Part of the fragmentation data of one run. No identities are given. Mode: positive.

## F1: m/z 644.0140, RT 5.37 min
strong (>30%): 644.018
medium (5-30%): 84.082 124.085 133.090 232.129 237.156 264.945 265.154 458.343 486.512 524.181 548.469 599.059 642.475

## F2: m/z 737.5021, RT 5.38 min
strong (>30%): 737.501
medium (5-30%): 734.574
weak (<5%): 109.100 197.129 309.146 351.147 391.154 437.084 625.019 628.490 670.984 679.015 717.515 735.001

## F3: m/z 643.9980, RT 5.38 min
strong (>30%): 89.061 124.082 133.089 211.210 262.925 267.011 282.054 343.404 391.273 422.926 436.012 556.951 557.693 557.797

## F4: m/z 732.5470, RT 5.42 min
strong (>30%): 715.518 732.545
medium (5-30%): 101.096 111.105 117.091 233.171 256.952 291.355 434.384 494.487 516.990 542.987 599.328 657.457

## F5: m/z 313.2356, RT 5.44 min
strong (>30%): 149.061 313.232
medium (5-30%): 105.034 208.962 253.131 255.234 257.138 257.171 269.104 271.173
weak (<5%): 124.991 151.144 159.136 180.979

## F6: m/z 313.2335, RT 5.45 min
strong (>30%): 149.060
medium (5-30%): 105.034 121.105 150.063 212.903 215.022 225.034 272.974 278.223 280.164 293.139 313.236
weak (<5%): 124.085 134.017

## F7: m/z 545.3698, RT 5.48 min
strong (>30%): 545.364
medium (5-30%): 147.094 156.071 160.994 162.116 172.123 219.980 370.982 384.702 398.932 452.291 503.322 542.314 543.235

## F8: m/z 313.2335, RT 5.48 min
strong (>30%): 149.060 313.237
medium (5-30%): 105.034 121.102 137.096 149.033 150.058 189.124 204.055 240.971 289.106
weak (<5%): 266.910 271.159 294.269

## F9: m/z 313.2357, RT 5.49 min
strong (>30%): 149.059 313.233
medium (5-30%): 105.033 139.108 150.063
weak (<5%): 109.067 125.097 164.085 227.062 245.915 266.919 291.148 296.259 311.152

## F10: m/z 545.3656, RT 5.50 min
strong (>30%): 545.367
medium (5-30%): 146.083 239.238 258.939 470.239 491.836 503.330
weak (<5%): 175.021 249.220 261.114 269.077 299.262 332.090 376.202

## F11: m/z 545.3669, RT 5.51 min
strong (>30%): 545.368
medium (5-30%): 104.035 117.959 131.082 143.107 190.134 194.987 213.136 232.107 288.081 464.773 466.522 497.246 503.325

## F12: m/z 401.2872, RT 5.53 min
strong (>30%): 401.290
medium (5-30%): 109.108 186.962 306.273 318.283 384.281 384.310 385.173 399.310
weak (<5%): 138.013 307.287 325.187 331.999 354.287

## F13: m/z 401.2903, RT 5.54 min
strong (>30%): 401.288
medium (5-30%): 377.005 379.021 384.308 399.312
weak (<5%): 241.006 253.805 300.306 343.851 355.288 358.030 360.026 366.306 393.926

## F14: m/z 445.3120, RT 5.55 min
strong (>30%): 445.312
medium (5-30%): 175.121 176.931 215.027 219.101 315.190 330.940 331.147 338.831 380.677 382.676 387.141 389.088 443.238

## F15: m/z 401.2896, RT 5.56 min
strong (>30%): 401.288
medium (5-30%): 142.947 192.084 363.054 377.185 384.300 399.236 399.309
weak (<5%): 167.075 264.062 278.291 320.299 324.293 374.238

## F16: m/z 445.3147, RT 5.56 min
strong (>30%): 445.314
medium (5-30%): 162.100 220.964 240.186 285.246 356.082 357.822 407.071 409.125 412.073 431.024 437.210 438.172 443.319

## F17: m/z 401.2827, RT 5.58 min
strong (>30%): 399.307 401.286
medium (5-30%): 133.969 178.103 197.013 204.169 249.094 312.144 347.196 349.301 369.009 388.010 391.028 399.236

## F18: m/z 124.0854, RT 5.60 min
strong (>30%): 124.087
medium (5-30%): 83.062 108.076
weak (<5%): 84.061 84.952 100.950

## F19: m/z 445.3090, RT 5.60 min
strong (>30%): 445.315
medium (5-30%): 102.054 130.027 149.061 178.919 203.175 237.160 246.923 328.963 339.656 345.018 401.880 407.147 443.342

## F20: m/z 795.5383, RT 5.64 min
strong (>30%): 795.548
medium (5-30%): 192.899 200.033 277.282 303.082 304.284 313.277 403.172 491.077 519.045 644.549 791.611 792.577 793.369

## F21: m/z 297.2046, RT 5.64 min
strong (>30%): 297.203
medium (5-30%): 79.054 80.024 95.085 133.101 137.131 209.100 231.117 256.123 257.256 279.107 279.235 282.281 295.246

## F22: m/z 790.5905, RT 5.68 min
strong (>30%): 790.587
medium (5-30%): 117.090 151.010 184.076 191.110 197.029 200.070 226.959 337.111 463.027 640.492 689.112 712.256 738.390

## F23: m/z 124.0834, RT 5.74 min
strong (>30%): 124.087
weak (<5%): 83.061 111.024 115.956

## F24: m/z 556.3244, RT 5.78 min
strong (>30%): 146.083 313.272 556.323
medium (5-30%): 128.077 147.090 314.287 322.861 465.519 513.524
weak (<5%): 158.962 164.002 175.096 222.914 294.003

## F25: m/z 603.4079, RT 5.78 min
strong (>30%): 603.414
medium (5-30%): 105.030 157.123 188.102 199.022 286.202 321.194 341.310 370.880 387.326 390.793 558.015 570.046 600.291

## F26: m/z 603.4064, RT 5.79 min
strong (>30%): 603.410
medium (5-30%): 173.004 180.105 223.093 228.063 228.910 311.221 313.381 317.068 341.309 342.319 395.032 443.188 530.230

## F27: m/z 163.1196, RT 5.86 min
strong (>30%): 141.082 163.117
medium (5-30%): 120.064 121.073 121.089 122.058 134.099 148.076 149.113 158.015

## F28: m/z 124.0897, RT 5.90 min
strong (>30%): 124.087
medium (5-30%): 107.059
weak (<5%): 79.054 83.060 113.962 114.960

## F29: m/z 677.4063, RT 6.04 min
strong (>30%): 184.073 538.523 677.415
medium (5-30%): 312.287 337.106 365.137 536.534 537.495 537.550 539.518 631.405 652.538 666.345 675.538

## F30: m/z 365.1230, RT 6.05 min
strong (>30%): 90.967 117.088 133.974 137.000 166.948 175.039 184.073 193.159 230.251 230.924 244.041 310.010 321.968 329.215

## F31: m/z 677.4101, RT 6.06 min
strong (>30%): 184.076 337.104 365.137 538.498 677.406
medium (5-30%): 366.137 536.543 537.472 537.505 539.528 575.277 656.359 658.141 675.537

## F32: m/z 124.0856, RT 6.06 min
strong (>30%): 124.087
weak (<5%): 83.057 83.973 84.046

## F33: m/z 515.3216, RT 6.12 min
strong (>30%): 515.321
medium (5-30%): 104.111 313.279 459.244
weak (<5%): 86.089 159.084 159.115 185.058 275.263 285.282 331.219 332.301 366.186 460.258

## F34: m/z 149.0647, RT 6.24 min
strong (>30%): 105.034 127.975 132.003

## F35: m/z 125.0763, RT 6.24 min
strong (>30%): 84.959
medium (5-30%): 82.912 85.098 102.971

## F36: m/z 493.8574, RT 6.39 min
strong (>30%): 184.074
medium (5-30%): 104.091 104.106 142.952 155.008 173.042 185.074 193.083 233.164 478.341
weak (<5%): 117.088 173.025 186.121 454.761

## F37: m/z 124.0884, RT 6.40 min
strong (>30%): 124.087
weak (<5%): 83.061 84.045

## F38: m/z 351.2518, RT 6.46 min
strong (>30%): 351.253
medium (5-30%): 131.002 151.104 152.099 184.074 219.069 252.114 349.112 349.159 349.288
weak (<5%): 234.091 261.213 331.218 332.333

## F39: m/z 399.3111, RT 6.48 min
strong (>30%): 399.309
medium (5-30%): 85.031 86.097 95.084 109.098 114.962 176.020 248.831 328.208 348.749 365.300 371.251 377.259 397.291

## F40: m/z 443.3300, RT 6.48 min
strong (>30%): 128.083 136.077 158.038 175.106 175.130 225.130 245.128 252.932 263.071 293.187 360.961 369.336 380.228 426.333

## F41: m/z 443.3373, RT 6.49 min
strong (>30%): 443.334
medium (5-30%): 173.006 173.963 197.086 234.094 297.244 315.100 354.735 423.348 424.330 441.119 441.257 441.292 441.327

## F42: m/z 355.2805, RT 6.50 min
strong (>30%): 355.282
medium (5-30%): 93.034 113.029 125.003 129.074 158.998 184.083 249.140 312.022 317.042 331.301 332.309 339.295 353.280

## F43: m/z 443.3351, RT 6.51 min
strong (>30%): 443.337
medium (5-30%): 84.044 209.038 315.984 371.231 441.233 441.297
weak (<5%): 259.908 288.912 315.196 328.163 343.901 391.220 425.021

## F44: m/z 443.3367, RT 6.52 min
strong (>30%): 443.339
medium (5-30%): 87.046 147.109 311.067 395.711 441.218 441.303
weak (<5%): 100.077 116.002 121.101 151.070 152.897 269.847 271.244

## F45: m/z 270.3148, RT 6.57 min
strong (>30%): 85.029 97.099 148.083 168.041 174.015 182.111 189.089 197.013 216.988 229.220 230.144 235.130 252.226 256.268

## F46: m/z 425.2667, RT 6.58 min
strong (>30%): 425.265
medium (5-30%): 99.113 133.086 141.129 157.112 205.130 326.215 339.235 340.986 365.157 423.323
weak (<5%): 85.028 237.050 391.211

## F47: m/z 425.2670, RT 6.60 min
strong (>30%): 425.265
medium (5-30%): 86.031 130.048 146.082 175.133 193.087 222.972 237.046 319.947 351.318 364.376
weak (<5%): 211.097 262.061 289.129

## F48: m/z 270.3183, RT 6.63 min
strong (>30%): 270.317
medium (5-30%): 95.083 121.060 127.086 157.035 197.015 197.111 202.993 203.234 204.989 208.043 220.025 230.146 235.168

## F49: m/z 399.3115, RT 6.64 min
strong (>30%): 399.310
weak (<5%): 81.074 85.030 88.040 107.090 155.086 197.017 221.115 227.126 299.166 353.385 368.200 381.195 397.004

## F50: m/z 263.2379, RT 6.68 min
strong (>30%): 263.235
medium (5-30%): 81.071 91.052 93.072 95.087 99.081 121.100 137.131 151.151 190.168 203.095 203.186 207.126 207.178

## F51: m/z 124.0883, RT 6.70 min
strong (>30%): 124.088
weak (<5%): 80.050 83.059 84.048 84.062 99.935

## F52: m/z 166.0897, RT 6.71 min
strong (>30%): 124.085
medium (5-30%): 83.057 84.047 84.960 85.041 125.087 125.986 128.043 143.999
weak (<5%): 81.042 107.054 120.985 139.980

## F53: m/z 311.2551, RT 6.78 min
strong (>30%): 311.257
medium (5-30%): 91.057 125.134 139.033 200.094 208.030 219.145 252.122 253.012 273.065 309.136
weak (<5%): 270.277

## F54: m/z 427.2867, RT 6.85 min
strong (>30%): 427.283
medium (5-30%): 85.029 101.069 111.069 166.069 226.960 294.251 295.116 307.186 343.176 345.876 386.157 425.209 425.344

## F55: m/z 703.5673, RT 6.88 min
strong (>30%): 184.074
medium (5-30%): 125.001 185.081 563.500 566.564 643.984 701.512
weak (<5%): 146.987 184.022 313.100 502.493 530.526 564.516 572.937

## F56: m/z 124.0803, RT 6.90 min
strong (>30%): 100.070

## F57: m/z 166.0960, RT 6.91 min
strong (>30%): 124.086 166.098
medium (5-30%): 81.042 125.086
weak (<5%): 82.028 82.068 83.056 84.961 106.076 107.062 125.069 126.076 149.083 150.062

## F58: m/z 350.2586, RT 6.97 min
strong (>30%): 112.026 240.231 350.257
medium (5-30%): 121.037 149.010 164.077 181.084 184.076 231.138 232.146 239.244 313.275 327.183 332.221

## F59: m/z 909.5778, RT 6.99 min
strong (>30%): 909.572
medium (5-30%): 87.044 89.049 194.999 278.231 278.890 299.103 300.200 479.224 511.393 542.279 582.305 805.555 863.566

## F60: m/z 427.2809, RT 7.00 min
strong (>30%): 427.284
medium (5-30%): 93.069 100.113 112.078 160.039 167.068 181.086 201.138 235.124 299.190 309.143 311.292 410.289 425.213

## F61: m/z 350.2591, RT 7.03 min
strong (>30%): 239.237 313.277 314.280 331.215 350.258
medium (5-30%): 81.069 83.084 95.084 149.012 167.022 313.204 313.239 314.216 331.289

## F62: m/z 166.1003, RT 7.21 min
strong (>30%): 124.088 166.099
medium (5-30%): 80.949 81.042 84.048 84.958 109.075 125.072 126.078 148.083 149.073

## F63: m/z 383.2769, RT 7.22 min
strong (>30%): 383.275
medium (5-30%): 135.123 165.020 196.079 197.076 240.045 249.002 276.159 282.279 302.081 325.213 338.339 349.277 360.764

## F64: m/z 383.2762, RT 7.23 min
strong (>30%): 383.276
medium (5-30%): 81.069 103.051 123.114 125.097 137.095 163.074 167.144 208.047 273.263 291.270 325.215 342.000 365.307

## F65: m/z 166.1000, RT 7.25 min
strong (>30%): 124.088 166.097
medium (5-30%): 81.037 84.048 107.012 107.055 107.077 116.900 123.058 144.005 148.089
weak (<5%): 126.064

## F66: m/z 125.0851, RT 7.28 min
strong (>30%): 125.086
medium (5-30%): 84.041
weak (<5%): 108.044

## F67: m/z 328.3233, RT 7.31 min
strong (>30%): 328.326
medium (5-30%): 83.060 96.091 111.109 113.132 135.114 207.134 226.074 263.234 281.096 297.674 310.305 311.299 326.168

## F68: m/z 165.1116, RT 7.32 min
strong (>30%): 124.088
medium (5-30%): 148.089 165.108
weak (<5%): 119.977 125.074 131.957

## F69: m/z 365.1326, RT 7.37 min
strong (>30%): 365.135
medium (5-30%): 95.088 101.072 117.057 140.069 161.014 191.000 199.019 226.951 251.092 306.134

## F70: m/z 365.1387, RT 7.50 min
strong (>30%): 365.138
medium (5-30%): 108.973 221.063 226.958 227.130 231.123 243.087 253.923 302.250
weak (<5%): 158.931 161.133 187.087 265.013 363.277

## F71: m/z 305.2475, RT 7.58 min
strong (>30%): 305.243
medium (5-30%): 92.057 104.993 107.079 135.084 140.071 176.027 181.119 200.101 212.240 218.869 251.126 252.877 303.123

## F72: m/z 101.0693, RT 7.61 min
strong (>30%): 101.071
medium (5-30%): 83.028 89.004

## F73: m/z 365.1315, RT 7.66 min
strong (>30%): 123.042 158.965 161.131 193.003 197.040 212.010 226.953 248.133 288.131 305.169 308.822 346.990 363.174 363.308

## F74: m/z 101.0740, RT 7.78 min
strong (>30%): 101.072
medium (5-30%): 83.085 89.000 98.008

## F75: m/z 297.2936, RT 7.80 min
strong (>30%): 256.265 257.267
medium (5-30%): 84.082 90.976 116.970 177.117 184.891 201.007 253.199 255.127 256.084 256.215 257.312
weak (<5%): 254.147

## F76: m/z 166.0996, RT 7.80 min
strong (>30%): 124.088 166.098
medium (5-30%): 81.043 84.046 108.063 125.070 125.090
weak (<5%): 83.064 107.061 124.054 126.097 148.088 150.068 150.097

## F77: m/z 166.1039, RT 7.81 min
strong (>30%): 124.088
medium (5-30%): 125.090
weak (<5%): 81.025 81.046 82.065 83.057 84.046 85.043 90.910 123.093 126.082 150.070

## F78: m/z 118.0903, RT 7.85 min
strong (>30%): 118.088
medium (5-30%): 104.931

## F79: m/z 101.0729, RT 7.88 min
strong (>30%): 101.072
medium (5-30%): 83.090 88.000

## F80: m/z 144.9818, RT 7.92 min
strong (>30%): 121.966
medium (5-30%): 85.040 103.049 103.956 104.045 123.964 128.048 131.963 144.982
weak (<5%): 130.072

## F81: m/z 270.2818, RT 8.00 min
strong (>30%): 270.284
medium (5-30%): 230.138 248.726
weak (<5%): 129.096 135.006 147.083 160.103 187.099 213.924 231.130 241.973 251.092 252.257 263.998

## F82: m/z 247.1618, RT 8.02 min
strong (>30%): 124.087
medium (5-30%): 104.990 107.968 125.094 148.088 165.116 176.106 204.158 205.004 212.148 215.075 222.985 231.098
weak (<5%): 229.081

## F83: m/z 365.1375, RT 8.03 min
strong (>30%): 365.140
medium (5-30%): 158.966
weak (<5%): 90.981 107.056 107.968 169.036 216.837 226.953 227.957 243.102 301.090 321.200 347.305 363.218

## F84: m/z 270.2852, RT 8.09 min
strong (>30%): 270.283
medium (5-30%): 85.103
weak (<5%): 84.082 109.065 121.105 133.107 148.087 189.112 213.117 225.240 228.122 230.142 247.160 252.138

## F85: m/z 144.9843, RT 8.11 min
strong (>30%): 121.967 144.984
medium (5-30%): 85.040 101.068 104.048
weak (<5%): 85.072 87.020

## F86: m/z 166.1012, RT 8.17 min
strong (>30%): 124.088 166.100
medium (5-30%): 148.082
weak (<5%): 84.045 123.092 124.001 126.070 149.018 149.093

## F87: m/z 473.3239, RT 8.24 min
strong (>30%): 249.071 305.133 361.196 417.260 471.334 473.322
medium (5-30%): 184.838 284.058 306.143 325.216 362.197 363.196 418.268 471.394

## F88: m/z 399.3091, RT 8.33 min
strong (>30%): 399.313
medium (5-30%): 80.949 99.080 114.064 119.073 123.038 162.902 184.891 239.050 270.062 337.115 338.215 378.016 387.006

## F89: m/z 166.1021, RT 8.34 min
strong (>30%): 124.089 166.098
medium (5-30%): 84.048 125.088
weak (<5%): 81.044 114.073 146.094 149.097

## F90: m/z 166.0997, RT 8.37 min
strong (>30%): 124.089 166.100
medium (5-30%): 107.063 125.071 125.091
weak (<5%): 83.061 139.061

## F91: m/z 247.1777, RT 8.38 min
strong (>30%): 124.087
medium (5-30%): 107.965 124.045 125.095 134.105 138.109 148.085 205.110 206.119 206.140
weak (<5%): 83.059 160.969 182.982 190.021

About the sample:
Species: Homo sapiens
Instrument: impact
Run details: extract: ethanol-water (9:1); clinical group: healthy; material: feces; time: day 12; method: C18 reverse phase, ESI positive, Maxis Impact HD
Project: Malawi Legume Study
